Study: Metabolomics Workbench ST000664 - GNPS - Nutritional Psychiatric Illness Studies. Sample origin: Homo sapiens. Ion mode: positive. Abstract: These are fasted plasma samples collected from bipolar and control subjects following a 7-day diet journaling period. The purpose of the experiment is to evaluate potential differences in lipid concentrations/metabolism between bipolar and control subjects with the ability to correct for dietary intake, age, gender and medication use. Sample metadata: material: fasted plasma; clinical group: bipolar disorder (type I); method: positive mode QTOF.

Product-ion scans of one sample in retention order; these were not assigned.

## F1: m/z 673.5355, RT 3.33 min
mz,intensity
315.2256,37
329.2445,999
367.2789,129
389.2608,59
673.5369,643

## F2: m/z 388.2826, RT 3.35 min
mz,intensity
57.0714,38
59.0626,96
89.0758,24
91.0554,72
95.0840,24
101.0611,75
111.0457,53
121.0645,344
129.0562,365
133.0677,144
133.0881,173
147.0610,121
165.0920,337
177.1142,133
193.1597,104
230.2055,76
259.1319,899
309.2794,483
315.1898,89
328.2183,91
329.2393,181
370.1726,192
370.2160,192
371.2025,193
371.2405,578
371.3137,564
388.2781,999

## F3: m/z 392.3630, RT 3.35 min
mz,intensity
59.0617,999
113.0582,156
149.0223,306
150.0260,203
196.0371,30
204.1944,61
234.2033,283
250.2003,67
331.9928,78
351.3102,700
392.3604,401

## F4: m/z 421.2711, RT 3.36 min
mz,intensity
57.0724,27
88.0770,26
113.0006,355
169.0264,999
195.0365,115
214.9548,67
217.0165,54
227.0415,62
256.9921,59
275.0118,91
326.0375,25
339.1984,67
421.2737,577

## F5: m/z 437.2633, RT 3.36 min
mz,intensity
59.0627,510
149.0224,58
243.0987,50
256.9605,330
437.2584,999

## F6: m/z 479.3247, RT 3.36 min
mz,intensity
59.0624,511
116.9660,26
195.0362,47
309.2085,145
323.2199,164
419.2128,37
479.3233,999

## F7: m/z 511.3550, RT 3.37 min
mz,intensity
59.0631,115
105.1120,10
128.9534,7
195.0368,62
217.0150,103
317.1825,11
389.2587,6
390.9728,96
449.2969,27
451.0022,40
451.2975,14
493.3547,14
511.3618,999

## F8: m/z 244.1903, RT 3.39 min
mz,intensity
55.0569,218
57.0718,58
67.0561,101
69.0706,143
79.0584,101
81.0707,125
82.9982,42
83.0859,153
86.0610,62
95.0850,114
97.0663,65
97.1004,99
101.9491,48
107.0855,117
111.0794,49
121.1019,175
124.0230,43
128.1074,52
131.0882,62
135.1201,45
141.0894,76
143.0533,76
163.1486,519
173.1355,83
181.1589,567
185.0834,59
198.1852,130
199.1963,88
209.1106,62
209.1507,44
216.2037,42
226.1794,126
227.1646,817
227.1962,39
227.2390,65
244.1934,999

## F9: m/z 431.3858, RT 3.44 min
mz,intensity
59.0620,46
95.0835,33
107.0861,21
114.9574,22
116.9676,150
134.9782,40
163.1471,31
173.1321,23
175.1500,27
181.1551,28
195.0359,731
198.1841,29
211.1759,45
227.1633,52
228.1963,136
237.0828,960
244.1871,64
244.1975,30
244.2502,45
285.2782,23
413.3246,124
431.3837,999

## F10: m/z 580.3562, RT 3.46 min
mz,intensity
116.9671,81
134.9765,28
195.0348,999
520.3109,25

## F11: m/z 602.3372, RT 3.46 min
mz,intensity
217.0184,999
220.1596,34
221.1783,590
250.1787,509
266.1651,75
266.1823,38
285.2341,116
362.3054,219
408.3031,395
408.3216,279
436.9150,48
481.2066,101
481.2345,101
482.2258,353
540.0618,214
540.1897,107
543.2759,817
584.2029,222
585.4435,56
602.3405,860

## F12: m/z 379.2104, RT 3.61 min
mz,intensity
55.0569,47
57.0733,104
71.0867,156
101.0560,48
149.0256,599
195.0359,262
196.9491,111
214.9535,511
217.0197,999
249.0725,100
256.9672,211
258.9381,76
270.2722,234
276.9565,105
278.9095,53
280.0975,80
342.3063,205
343.3085,29
344.3121,637
362.3247,241
370.7374,61
379.2113,236

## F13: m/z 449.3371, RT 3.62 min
mz,intensity
59.0627,841
81.0729,20
109.0991,19
116.9671,43
117.9710,20
129.0551,25
147.0657,44
195.0378,168
255.0065,69
255.0984,22
268.2800,39
279.2348,30
330.9610,25
341.3062,115
341.3239,25
342.3067,380
357.1359,34
381.3011,62
384.3123,27
387.3174,27
388.9718,54
396.3282,36
414.3309,511
431.0200,123
432.3362,451
449.3390,999

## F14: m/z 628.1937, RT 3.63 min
mz,intensity
73.0499,32
207.0320,90
223.0640,272
267.0004,235
281.0522,211
297.0817,75
341.0197,269
355.0699,897
371.1015,999
415.2516,23
429.0780,27
429.0931,86
435.3860,75
445.1192,248
504.2411,35
522.2323,23
522.2507,21
565.2437,27
566.2004,37
587.2192,41
587.2483,22
593.1594,38
611.1624,85
611.1857,25
628.1941,637

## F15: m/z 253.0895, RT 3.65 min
mz,intensity
59.0627,381
88.9369,26
114.9542,28
116.9683,684
134.9787,51
195.0363,999
253.0890,115

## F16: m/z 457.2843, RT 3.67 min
mz,intensity
314.9912,22
323.2237,999
341.2371,201
396.9911,34
397.2611,125
415.2795,37
457.2841,879

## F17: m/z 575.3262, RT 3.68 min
mz,intensity
217.0179,999
381.2911,117
457.2834,22
575.3250,308

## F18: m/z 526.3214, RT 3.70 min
mz,intensity
133.0853,607
177.1147,131
217.0164,855
327.1992,999
509.1816,148
509.4094,743
526.3202,151

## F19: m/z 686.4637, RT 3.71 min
mz,intensity
83.0444,12
219.1732,15
279.1225,268
310.3120,210
310.3205,45
311.3143,361
327.3290,48
335.1935,18
341.2888,85
342.3080,49
355.0812,12
360.3136,37
445.1884,593
501.2437,94
501.2591,88
557.3072,175
557.3214,31
669.6324,85
686.4573,999

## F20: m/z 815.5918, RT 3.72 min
mz,intensity
323.2259,213
341.2380,54
397.2629,97
415.2744,63
457.2844,999
475.2963,22
663.5235,93
681.5340,103
755.5704,401
815.5927,968

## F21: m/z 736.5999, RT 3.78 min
mz,intensity
245.1589,55
267.2677,76
268.2713,80
269.2751,27
323.2276,67
341.3047,289
342.3085,432
343.3106,268
359.3155,415
360.3190,628
361.3217,391
376.3417,228
377.3459,363
378.2893,999
378.3495,229
378.7917,29
415.2741,49
557.4440,977
557.9440,42
736.5978,180

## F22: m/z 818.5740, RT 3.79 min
mz,intensity
323.2255,112
341.2346,30
397.2605,52
415.2749,15
459.2888,14
460.2567,631
478.2661,29
663.5215,20
681.5315,21
755.5708,44
756.5691,20
818.5665,999

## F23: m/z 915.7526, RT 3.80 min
mz,intensity
378.2897,369
557.4429,999
736.5989,226
915.7419,23

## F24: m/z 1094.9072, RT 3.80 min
mz,intensity
359.3131,35
360.3164,23
376.3407,46
377.3411,40
378.2893,240
557.4420,999
557.9456,36
736.5933,358
915.7479,72

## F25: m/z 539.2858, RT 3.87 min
mz,intensity
213.0037,59
381.2967,33
405.2284,188
423.2366,32
479.2657,999
539.2856,274

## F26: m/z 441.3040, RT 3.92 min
mz,intensity
59.0639,49
82.9469,42
127.0264,12
153.0045,43
157.0371,20
175.0458,374
195.0367,40
198.9906,15
216.9487,44
247.0936,42
247.1879,13
298.9531,33
307.2497,80
320.9210,19
325.2572,44
341.2941,25
359.3224,41
364.1877,51
364.2071,26
367.2809,21
381.0022,16
381.0240,21
381.2733,32
381.2972,84
382.2984,300
383.3071,346
383.3419,16
399.2908,43
406.2346,11
406.2773,22
423.2922,33
424.2502,11
424.2636,50
424.3226,33
424.3899,22
441.3005,999

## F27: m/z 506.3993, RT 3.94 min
mz,intensity
95.0854,32
97.1024,21
109.0972,30
123.1180,40
131.0695,74
171.1531,24
195.0343,111
267.2674,224
281.2408,24
337.1817,26
339.3440,60
341.3051,699
355.2849,82
355.2953,34
359.3158,642
397.3295,999
471.3636,196
489.3827,207
489.4099,56
506.3969,552

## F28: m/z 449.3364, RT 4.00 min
mz,intensity
59.0621,907
116.9657,22
195.0347,65
254.0884,32
255.0004,63
330.9271,21
372.9774,22
381.2932,50
387.3113,23
388.9899,23
414.3262,31
449.3383,999

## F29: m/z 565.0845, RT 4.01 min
mz,intensity
116.9689,26
195.0365,245
268.9522,24
310.9955,47
329.0064,122
371.0546,999
565.0825,74

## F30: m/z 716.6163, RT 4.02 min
mz,intensity
184.0754,26
358.3068,999
358.3354,26
381.2948,311
381.3164,33
699.2247,63
